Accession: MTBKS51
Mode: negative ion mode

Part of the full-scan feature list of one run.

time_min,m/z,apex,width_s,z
16.19,606.196,2.1e1,6,-
16.19,945.692,1.9e1,4,-
16.19,891.654,9.6e0,5,-
16.20,409.277,2.5e1,4,-
16.20,170.831,1.6e1,4,-
16.20,1001.541,1.0e1,3,-
16.21,873.665,5.6e1,7,1
16.21,846.350,4.5e1,9,-
16.21,113.928,3.7e1,4,-
16.21,698.492,3.6e1,9,-
16.21,774.404,3.5e1,5,-
16.21,713.185,2.7e1,5,-
16.22,200.856,6.3e1,28,-
16.22,117.924,4.5e1,28,-
16.22,494.108,4.1e1,16,-
16.22,670.507,4.0e1,5,-
16.22,234.820,3.5e1,10,-
16.22,628.442,3.3e1,3,-
16.22,468.322,3.3e1,3,-
16.22,831.614,3.2e1,5,-
16.22,153.869,3.0e1,20,-
16.22,782.406,3.0e1,4,-
16.22,125.931,2.4e1,9,-
16.22,321.225,2.1e1,7,-
16.22,925.691,1.9e1,8,-
16.23,509.325,5.7e1,5,-
16.23,485.285,4.8e1,2,-
16.23,699.515,3.8e1,5,-
16.23,113.924,2.9e1,12,-
16.23,201.854,2.5e1,5,-
16.23,510.337,2.5e1,4,-
16.23,125.898,2.4e1,4,-
16.23,925.216,2.1e1,5,-
16.23,223.834,1.9e1,5,-
16.24,773.390,4.3e1,10,-
16.24,492.109,3.7e1,4,-
16.24,1077.786,2.6e1,5,-
16.24,613.437,2.3e1,7,-
16.24,629.417,1.7e1,4,-
16.24,437.332,5.1e1,3,-
